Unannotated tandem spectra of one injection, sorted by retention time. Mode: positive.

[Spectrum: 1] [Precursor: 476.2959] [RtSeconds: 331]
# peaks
246.1481:65
258.1408:67
332.2127:144
340.8771:64
363.2167:175
411.2614:98
457.2876:72
473.2946:159
474.2963:227
476.2983:999

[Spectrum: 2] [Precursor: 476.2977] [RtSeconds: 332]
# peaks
264.1262:47
332.2184:76
351.1270:50
353.1973:69
363.2120:78
364.2202:61
403.2127:71
473.3010:383
474.2979:310
476.2989:999

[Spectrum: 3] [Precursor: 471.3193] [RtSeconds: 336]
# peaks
127.1086:37
256.1570:44
332.2196:88
353.2003:35
372.2492:114
373.2581:35
389.1217:35
469.2965:39
469.3954:35
471.3185:999

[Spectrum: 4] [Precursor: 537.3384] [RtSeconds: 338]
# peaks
193.0822:92
266.1744:64
323.1481:708
324.1515:93
373.1845:105
424.1230:78
534.1989:103
534.2952:344
535.3077:297
537.3409:999

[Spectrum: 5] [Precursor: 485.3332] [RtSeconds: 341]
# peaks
163.1100:83
227.9705:94
228.1628:83
269.0852:111
372.2492:440
373.2526:174
374.9127:107
385.1320:109
483.8282:137
485.3332:999

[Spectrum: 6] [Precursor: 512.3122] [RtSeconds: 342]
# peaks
153.0919:81
154.0678:156
163.1075:87
171.1007:89
185.1080:154
283.1560:326
328.2126:999
329.2137:195
509.3641:92
510.3752:143

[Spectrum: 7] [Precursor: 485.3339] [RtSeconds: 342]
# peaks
187.1485:48
277.1503:43
372.2504:224
373.2593:54
405.6546:30
421.7003:31
442.2076:33
483.2028:31
483.3123:40
485.3358:999

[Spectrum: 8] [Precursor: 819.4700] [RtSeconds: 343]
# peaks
225.0775:61
282.9054:60
321.1508:93
322.1527:123
331.0716:59
421.2340:999
422.2354:408
476.2965:68
485.3533:65
666.8226:60

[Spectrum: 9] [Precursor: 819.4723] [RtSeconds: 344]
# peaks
321.1404:130
322.1554:63
347.2232:62
359.1093:61
420.2714:69
421.2339:999
422.2363:335
423.2355:69
473.3041:92
476.2939:77

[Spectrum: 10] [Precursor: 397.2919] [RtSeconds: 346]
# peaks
113.0229:57
199.0716:132
269.1678:79
282.2182:67
283.1869:89
295.1867:69
299.1617:155
323.2168:146
379.2845:132
397.2926:999

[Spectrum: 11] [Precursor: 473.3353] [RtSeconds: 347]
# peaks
256.1528:6
360.2516:264
361.2545:72
362.2571:9
473.3379:999

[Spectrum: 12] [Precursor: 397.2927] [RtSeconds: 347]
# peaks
113.0215:44
199.0708:87
254.1860:71
282.2144:55
283.1915:61
295.1886:166
311.2205:38
323.2191:99
379.2853:97
397.2935:999

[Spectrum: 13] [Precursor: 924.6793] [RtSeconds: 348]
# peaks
360.2514:152
361.2557:41
473.3367:999
474.3394:328
475.3421:60
922.0139:36

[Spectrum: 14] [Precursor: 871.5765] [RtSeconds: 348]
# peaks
360.2529:250
361.2594:115
420.2758:66
421.2312:137
442.0780:54
473.3339:999
474.3377:244
475.3358:78
476.3152:72
485.3330:74

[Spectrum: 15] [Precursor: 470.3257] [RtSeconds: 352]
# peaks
360.2521:999
361.2561:93

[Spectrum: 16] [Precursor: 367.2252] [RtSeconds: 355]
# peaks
209.1091:113
231.2123:118
245.1498:111
287.3121:130
295.1292:122
298.9883:120
329.0716:111
365.1344:999
365.2131:304
367.2260:300

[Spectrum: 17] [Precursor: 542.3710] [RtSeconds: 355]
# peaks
133.0857:235
199.0576:726
237.1841:256
281.1703:256
327.1779:611
328.1794:297
329.0824:194
426.1336:215
443.1492:202
542.3719:999

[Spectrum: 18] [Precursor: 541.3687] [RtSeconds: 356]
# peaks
199.0580:185
200.0695:52
325.1619:52
327.1786:111
364.1508:41
467.0045:45
502.1938:40
538.3480:138
539.3527:137
541.3720:999

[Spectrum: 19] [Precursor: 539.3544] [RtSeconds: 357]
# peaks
199.0560:162
200.0626:61
325.1635:256
326.1628:88
327.1785:81
364.6754:56
387.9616:53
519.4898:58
537.3434:223
539.3572:999

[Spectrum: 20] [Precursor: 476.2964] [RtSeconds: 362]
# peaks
188.1109:42
197.0816:45
363.2148:107
364.2207:63
381.1803:42
459.2779:40
473.3322:101
474.2957:68
474.3401:83
476.2974:999

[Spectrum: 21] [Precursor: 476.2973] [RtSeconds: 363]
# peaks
360.2541:98
361.2538:59
363.2139:98
369.2393:46
399.1841:64
427.1911:64
473.3409:45
474.2997:49
474.3335:116
476.2986:999

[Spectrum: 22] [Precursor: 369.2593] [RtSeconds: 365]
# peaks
139.0732:98
181.0938:101
265.2077:88
349.2228:91
350.2716:244
351.2468:105
351.2801:89
367.2241:361
367.2775:148
369.2605:999

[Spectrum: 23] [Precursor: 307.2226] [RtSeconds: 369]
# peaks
209.1174:51
232.2208:59
235.1274:138
238.1020:51
268.1420:48
289.1790:50
295.1595:80
305.1559:214
305.2086:158
307.2236:999

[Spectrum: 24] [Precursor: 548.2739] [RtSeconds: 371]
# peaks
179.1757:48
268.0349:47
366.2195:54
449.6671:65
452.2787:250
488.2550:438
489.2572:184
490.2480:155
491.2505:91
548.2731:999

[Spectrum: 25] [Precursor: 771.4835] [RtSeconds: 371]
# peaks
242.7469:105
288.0265:94
345.2380:105
391.1311:126
419.2430:102
432.2690:120
467.3440:96
488.3214:135
750.5685:96
771.4866:999

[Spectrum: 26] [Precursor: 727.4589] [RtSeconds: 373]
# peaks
131.0797:81
252.1072:78
366.1206:79
369.2729:87
399.9422:81
427.1367:81
441.3004:120
619.2671:81
657.3274:95
727.4567:999

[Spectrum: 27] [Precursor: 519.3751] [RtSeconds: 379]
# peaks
226.9618:85
275.1705:122
360.2497:623
361.2573:216
388.2825:77
406.2940:92
408.2919:91
444.2517:76
481.3576:100
519.3758:999

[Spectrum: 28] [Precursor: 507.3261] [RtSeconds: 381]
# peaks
133.0811:83
144.0720:77
179.1064:69
190.0620:80
218.0910:97
254.1432:80
361.2281:79
397.0061:76
421.2173:120
507.3276:999

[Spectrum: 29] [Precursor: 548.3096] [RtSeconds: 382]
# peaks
154.0660:315
200.1414:134
429.7278:134
440.0583:147
465.2322:131
488.2512:166
501.1501:131
511.3376:160
546.4055:234
548.3147:999

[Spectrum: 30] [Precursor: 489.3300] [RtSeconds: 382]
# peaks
142.0794:80
152.1541:87
178.0859:190
181.0473:85
183.0630:187
279.1814:84
291.1670:139
296.1478:182
487.3105:330
489.3307:999

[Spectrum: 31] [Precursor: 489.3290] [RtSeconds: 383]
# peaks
95.9803:69
183.0624:324
194.1901:112
263.1621:66
291.1685:161
296.1506:91
359.1880:71
443.2536:131
487.3175:108
489.3304:999

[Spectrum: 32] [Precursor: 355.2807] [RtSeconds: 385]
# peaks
191.9076:34
193.0231:34
227.1268:31
231.2426:30
281.1703:34
292.2812:40
317.0489:28
353.2673:339
353.3608:33
355.2816:999

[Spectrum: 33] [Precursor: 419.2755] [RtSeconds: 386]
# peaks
155.0649:54
183.0137:49
184.0761:53
267.1559:49
293.1373:96
341.2079:51
359.2148:58
375.1805:49
403.2406:56
419.2758:999

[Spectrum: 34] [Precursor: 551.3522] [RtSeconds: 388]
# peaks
149.1009:129
159.1210:105
228.8517:119
301.1186:107
368.8561:101
416.2733:107
418.9007:103
421.1359:101
425.2167:162
551.3564:999

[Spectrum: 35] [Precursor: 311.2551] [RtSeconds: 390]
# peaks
184.1218:43
221.1908:47
229.0744:44
230.9579:43
271.1653:43
277.2114:72
309.1332:91
309.1963:42
309.2395:375
311.2556:999

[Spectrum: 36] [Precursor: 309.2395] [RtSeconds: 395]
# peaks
122.0991:21
249.0321:18
258.1726:22
265.1436:33
266.9832:23
272.2447:18
291.2627:18
307.1925:26
307.2196:49
309.2401:999

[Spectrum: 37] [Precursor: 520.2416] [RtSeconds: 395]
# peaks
147.0784:77
151.0758:75
222.7803:70
309.2386:77
340.1606:81
407.8615:65
477.1615:86
483.1844:67
517.3787:113
520.2426:999

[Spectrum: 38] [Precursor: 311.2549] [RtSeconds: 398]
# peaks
97.1323:87
109.1008:66
147.1148:69
193.1504:69
221.2297:153
239.2377:75
249.2197:113
265.1477:66
309.2398:247
311.2565:999

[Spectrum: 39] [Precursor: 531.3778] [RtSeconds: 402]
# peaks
262.9144:116
290.1797:87
292.2470:78
331.6979:85
347.2117:89
404.2776:341
409.6644:82
471.5180:84
529.3517:114
531.3780:999

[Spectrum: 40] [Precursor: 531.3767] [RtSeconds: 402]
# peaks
291.9950:44
329.1759:53
335.2630:44
380.1908:54
404.2775:205
405.2780:178
417.3252:50
529.3139:81
529.8225:75
531.3773:999

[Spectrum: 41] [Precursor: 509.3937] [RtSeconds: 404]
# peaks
127.0745:281
256.2274:139
336.2959:54
364.2863:53
365.3160:68
383.3286:540
384.3305:215
491.3815:62
507.3306:161
509.3964:999

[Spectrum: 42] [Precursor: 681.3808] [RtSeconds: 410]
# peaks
241.8360:69
251.1253:77
279.1560:93
328.2309:84
355.2774:102
425.2129:287
452.0421:69
507.2919:248
508.2900:109
681.3823:999

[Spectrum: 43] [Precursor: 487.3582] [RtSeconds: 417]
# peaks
239.1740:105
240.1617:97
258.1658:165
315.1598:145
389.4605:97
445.1673:97
463.1631:115
484.2665:99
485.2945:135
487.3612:999

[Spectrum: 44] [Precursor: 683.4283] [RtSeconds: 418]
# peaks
267.1854:86
279.1586:86
284.3535:88
355.2819:999
356.2858:168
604.2228:122
607.2899:95
635.2734:136
635.9507:90
636.2921:99

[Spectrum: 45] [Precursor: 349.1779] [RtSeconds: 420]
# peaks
127.0775:63
133.0830:72
151.0965:999
152.1003:221
172.0888:69
282.1960:58
329.1585:58
333.3011:344
334.3058:67
349.1762:223

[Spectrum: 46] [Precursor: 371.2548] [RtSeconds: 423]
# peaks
122.0948:34
133.0995:27
145.0197:25
208.1347:29
275.2001:32
345.2444:27
369.1917:26
369.2530:46
369.2957:252
371.2573:999

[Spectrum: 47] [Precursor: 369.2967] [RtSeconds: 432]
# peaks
143.0370:57
220.1473:83
229.1377:56
234.8489:57
276.2130:57
277.1035:57
312.2825:64
320.2533:71
367.2806:102
369.2961:999

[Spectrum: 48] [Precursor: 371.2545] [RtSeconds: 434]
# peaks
222.1301:31
253.1846:43
311.2535:35
316.8253:34
322.0936:28
327.2159:46
330.2565:34
341.7003:39
369.2978:999
371.2576:841

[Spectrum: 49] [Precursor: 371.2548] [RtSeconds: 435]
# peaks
51.9402:38
204.0945:36
244.1256:38
250.8636:45
252.1640:45
327.2247:54
368.9325:36
369.2491:82
369.2983:999
371.2567:980

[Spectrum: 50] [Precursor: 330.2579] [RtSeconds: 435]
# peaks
113.1301:136
133.0849:143
151.0973:999
186.1232:74
195.1303:85
218.1909:85
241.1587:78
284.1182:78
303.0907:82
330.2579:119

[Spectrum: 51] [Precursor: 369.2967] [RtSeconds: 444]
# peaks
139.0355:81
145.1010:87
175.1570:78
272.2448:81
324.9003:81
335.2870:115
352.3260:137
367.2352:130
367.2845:91
369.2991:999

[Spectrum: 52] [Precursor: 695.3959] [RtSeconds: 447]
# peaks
265.1388:88
279.1565:101
280.1635:32
392.3098:97
415.1367:31
439.2304:202
440.2319:77
521.3070:32
619.2694:37
695.3970:999

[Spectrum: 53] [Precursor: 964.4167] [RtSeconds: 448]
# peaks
163.1301:110
447.9169:104
701.3522:106
802.3989:116
892.5561:106
903.4385:217
918.4199:118
937.4023:158
962.4155:124
964.4208:999

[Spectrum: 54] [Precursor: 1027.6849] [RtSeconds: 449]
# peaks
172.1068:30
330.1155:34
355.2818:999
356.2850:281
357.2861:75
415.2015:31
584.2686:41
695.3945:214
696.3984:71
850.0312:36

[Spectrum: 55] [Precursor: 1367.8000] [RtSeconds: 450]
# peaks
163.0794:33
691.3214:31
694.7480:34
695.3984:999
695.4812:35
696.4004:356
697.4017:117
698.4006:39
699.4224:33
1367.7897:66

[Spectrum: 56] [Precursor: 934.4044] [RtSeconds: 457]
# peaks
194.1138:68
469.1261:77
600.4908:90
613.0510:68
671.3047:85
678.7664:73
903.4819:69
916.3787:69
916.5223:69
934.4080:999

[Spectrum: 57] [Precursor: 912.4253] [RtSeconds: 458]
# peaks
167.1483:120
226.9492:135
408.1794:110
521.2051:145
794.3317:152
795.3419:118
796.3373:135
862.3958:183
876.3956:133
912.4254:999

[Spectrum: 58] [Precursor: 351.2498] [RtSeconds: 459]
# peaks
135.1185:36
234.1938:34
283.9103:32
317.2900:48
333.2950:46
335.1907:35
335.2969:68
349.1822:160
349.2535:52
351.2498:999

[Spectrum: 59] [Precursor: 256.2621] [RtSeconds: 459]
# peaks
122.1014:76
146.0617:77
170.9314:67
191.9959:77
194.1890:76
214.9137:68
227.1118:105
238.1086:82
240.1954:68
256.2632:999

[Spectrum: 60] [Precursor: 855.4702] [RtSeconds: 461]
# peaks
129.9859:114
226.9529:106
259.1427:110
311.9206:102
439.2351:280
489.3240:199
490.3315:112
787.8420:139
853.5938:189
855.4690:999

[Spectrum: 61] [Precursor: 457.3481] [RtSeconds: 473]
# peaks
215.0215:85
265.2367:81
293.1869:81
309.1743:81
313.2048:162
355.2798:132
431.3012:79
454.3640:79
455.1878:79
457.3530:999

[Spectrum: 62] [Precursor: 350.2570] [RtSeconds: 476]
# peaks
149.1302:379
151.1002:394
175.1516:356
281.9215:401
295.2008:386
313.2707:840
314.2818:401
321.2620:394
335.2924:515
350.2609:999

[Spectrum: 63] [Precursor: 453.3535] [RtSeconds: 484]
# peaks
311.2208:99
323.2151:451
351.2513:192
372.2645:234
374.9702:96
413.2534:99
433.3310:128
435.3507:243
437.3454:123
453.3542:999

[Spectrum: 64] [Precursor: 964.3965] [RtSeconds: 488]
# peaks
144.9978:50
158.9651:58
301.1979:51
614.3231:58
663.2178:47
910.4468:56
921.3796:73
955.7120:61
961.4077:65
964.3987:999

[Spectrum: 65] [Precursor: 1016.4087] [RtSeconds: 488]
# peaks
158.9676:103
337.1753:113
464.0361:107
478.8756:103
689.2759:107
918.4395:128
948.4225:999
949.4331:315
950.4277:218
976.2921:99

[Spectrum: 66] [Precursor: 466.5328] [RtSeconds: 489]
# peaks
154.1195:194
172.0233:217
220.1191:338
320.1414:217
345.1636:197
439.2066:192
446.2209:210
463.2895:268
464.2827:181
466.5336:999

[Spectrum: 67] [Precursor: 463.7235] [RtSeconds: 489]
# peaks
120.0649:321
121.1004:306
154.1194:403
220.1166:999
320.1434:290
322.1650:261
430.1976:274
438.7059:328
445.7123:290
454.7286:277

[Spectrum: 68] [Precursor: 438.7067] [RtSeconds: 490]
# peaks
153.1278:777
199.1008:650
281.1834:999
291.2133:650
373.2146:761
388.2194:682
421.3438:634
425.2215:634
436.3454:745
436.3581:682

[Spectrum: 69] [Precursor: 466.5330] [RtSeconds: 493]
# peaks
141.9585:71
156.1400:83
166.1360:88
166.9811:66
214.2547:75
243.2957:68
270.3174:73
393.2162:91
427.2405:66
466.5361:999

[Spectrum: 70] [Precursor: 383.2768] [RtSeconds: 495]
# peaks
148.0771:87
151.1127:59
156.0977:67
241.0785:70
325.1661:56
331.6547:57
342.2308:73
381.2206:62
381.2943:305
383.2765:999

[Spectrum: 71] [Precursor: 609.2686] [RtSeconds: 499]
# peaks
515.2358:119
531.2386:104
532.2386:84
550.2564:82
559.2300:210
577.2467:97
591.2617:94
592.2618:88
607.2539:112
609.2679:999

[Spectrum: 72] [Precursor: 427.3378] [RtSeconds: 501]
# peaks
44.9674:58
116.0337:45
194.1442:52
202.1961:48
214.9102:43
265.0579:41
385.1389:43
411.3331:46
425.2863:98
427.3397:999

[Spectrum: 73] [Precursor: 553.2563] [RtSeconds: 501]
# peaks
193.0973:76
196.1348:72
213.1719:77
299.1914:174
420.1798:86
441.2691:72
516.2676:76
550.3115:73
551.3492:164
553.2563:999

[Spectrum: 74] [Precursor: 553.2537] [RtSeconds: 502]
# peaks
264.2419:33
271.1550:32
299.1935:90
314.2792:34
384.2253:34
419.1774:52
483.9888:32
551.2886:36
551.3526:189
553.2555:999

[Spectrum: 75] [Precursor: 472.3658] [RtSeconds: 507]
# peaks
173.1296:185
191.1751:173
200.9562:193
223.0868:205
233.0562:181
303.1396:181
319.3035:193
404.2688:189
432.7413:189
472.3648:999

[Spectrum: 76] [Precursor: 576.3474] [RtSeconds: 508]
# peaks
105.0676:106
125.0242:64
207.0994:59
226.9499:82
255.1226:163
256.1207:113
283.1195:79
352.1697:131
435.2454:72
576.3519:999

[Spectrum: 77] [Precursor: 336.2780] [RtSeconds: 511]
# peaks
131.0008:72
178.1301:102
180.1290:52
187.1336:46
205.0759:46
281.2166:120
299.2270:146
317.3069:133
325.7110:48
336.2790:999

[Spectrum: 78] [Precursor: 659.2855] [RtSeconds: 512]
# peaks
339.2868:999
340.2903:538
341.2904:95
391.1604:29
638.3011:26
659.2864:533

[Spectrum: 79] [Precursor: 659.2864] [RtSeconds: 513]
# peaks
339.2877:613
340.2910:295
341.2928:53
659.2877:999

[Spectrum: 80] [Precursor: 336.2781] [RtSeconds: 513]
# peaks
96.9948:68
112.9902:66
131.0015:128
149.0130:94
178.1273:205
187.1333:141
224.1485:79
281.2158:100
300.8730:74
336.2804:999

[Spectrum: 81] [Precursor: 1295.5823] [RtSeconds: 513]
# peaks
135.0025:68
226.9486:86
655.2708:72
658.5693:81
659.2835:999
660.2903:559
661.2682:373
662.2623:287
663.4118:83
1295.5769:118

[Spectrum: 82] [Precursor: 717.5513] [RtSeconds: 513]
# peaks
355.2519:764
378.9185:133
392.2054:145
400.2819:179
401.2611:999
402.2568:320
403.2595:210
422.3201:135
638.3022:195
646.2588:135

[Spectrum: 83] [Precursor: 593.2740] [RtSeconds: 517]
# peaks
218.0790:67
230.9156:63
433.2955:67
489.2405:64
533.2569:143
562.3768:63
563.3826:70
590.4186:66
591.4081:63
593.2744:999

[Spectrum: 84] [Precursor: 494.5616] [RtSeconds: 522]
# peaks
167.0657:129
193.0504:66
221.1404:79
259.1134:66
312.1133:66
437.7310:76
441.2860:71
453.3050:93
492.2668:77
494.5633:999

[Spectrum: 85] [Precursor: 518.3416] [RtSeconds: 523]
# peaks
250.1355:807
250.1702:859
270.3169:842
346.1403:807
379.2056:771
443.0395:736
445.1954:999
473.3472:789
515.3939:859
516.4352:771

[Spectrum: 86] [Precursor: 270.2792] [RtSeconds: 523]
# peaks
113.0578:63
155.0743:56
171.1208:69
172.9350:63
177.1257:71
208.1597:86
225.1357:74
227.1559:56
229.8607:64
270.2785:999

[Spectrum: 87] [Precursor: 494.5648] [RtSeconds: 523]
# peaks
168.0753:61
221.1400:58
242.0426:56
262.1429:63
272.8485:55
284.0568:61
356.9124:56
426.2975:79
491.2960:117
494.5631:999

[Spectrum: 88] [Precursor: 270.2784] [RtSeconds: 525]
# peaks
158.9750:64
162.0437:79
190.9048:61
215.2429:55
229.2156:67
270.2778:999

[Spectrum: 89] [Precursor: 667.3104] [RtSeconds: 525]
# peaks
415.1969:132
473.2299:155
491.2025:136
502.2385:124
575.2570:516
576.2684:160
577.2220:128
649.3007:315
664.4243:130
667.3057:999

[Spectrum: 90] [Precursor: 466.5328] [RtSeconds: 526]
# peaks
156.1030:52
158.1231:45
189.0177:40
214.0795:38
259.9727:44
381.1654:37
429.5085:37
431.3047:39
463.2989:60
466.5343:999

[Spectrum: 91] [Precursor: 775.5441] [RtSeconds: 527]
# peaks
374.2321:281
376.2484:287
377.2519:165
487.3100:183
489.3317:999
490.3331:211
505.1673:120
771.4934:159
772.4807:191
775.5361:294

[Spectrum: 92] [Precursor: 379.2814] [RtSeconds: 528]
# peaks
207.2136:91
226.9511:156
295.1939:441
301.2107:107
313.2046:117
331.2152:80
336.2513:91
361.3280:86
377.2998:83
379.2802:999

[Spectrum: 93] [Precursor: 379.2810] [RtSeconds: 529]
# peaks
127.1491:43
144.1043:99
151.0929:51
242.0836:50
295.2042:51
306.2902:87
313.2025:104
331.2630:44
377.2998:65
379.2839:999

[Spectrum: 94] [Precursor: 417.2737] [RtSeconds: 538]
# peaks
149.0254:82
184.9086:62
231.0880:55
245.0686:55
293.2071:53
353.3016:68
369.7814:54
381.2970:143
415.2751:179
417.2735:999

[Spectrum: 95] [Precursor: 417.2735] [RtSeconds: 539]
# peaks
133.1015:37
139.1127:38
281.2332:42
293.2145:60
359.8216:40
373.3489:42
381.2953:117
407.3065:40
415.2749:102
417.2738:999

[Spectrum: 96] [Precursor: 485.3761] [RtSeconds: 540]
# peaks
132.0839:87
175.1517:83
239.2365:94
417.2775:81
418.2667:96
437.2440:142
438.2599:118
441.3002:81
446.3761:85
485.3796:999

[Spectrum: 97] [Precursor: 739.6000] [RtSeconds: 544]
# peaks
212.0345:61
220.9364:59
240.0810:56
381.2956:999
382.3034:273
383.3053:90
430.9042:62
441.3073:73
737.4720:102
737.5088:72

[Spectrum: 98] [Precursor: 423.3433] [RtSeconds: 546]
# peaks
128.0598:66
190.8943:66
216.9286:64
220.9366:72
288.9214:80
295.2079:72
337.1210:80
380.2651:71
382.4533:71
423.3454:999

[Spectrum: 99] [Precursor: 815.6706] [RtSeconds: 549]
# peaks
57.9711:33
226.9618:37
230.0425:33
356.9060:47
369.1924:31
460.8865:41
485.3612:999
485.4171:43
486.3631:406
487.3668:60

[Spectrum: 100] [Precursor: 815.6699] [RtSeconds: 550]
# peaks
179.9703:68
371.1528:54
468.3896:57
474.8383:60
485.3585:999
486.3653:439
487.2544:54
487.3661:99
488.3692:55
768.5314:58

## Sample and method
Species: Cyanobacteria
MS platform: maXis
Preparation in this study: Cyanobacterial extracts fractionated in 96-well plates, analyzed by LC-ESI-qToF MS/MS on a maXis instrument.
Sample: method: LC-ESI-qToF MS/MS, maXis
Data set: Cyanobacteria
Repository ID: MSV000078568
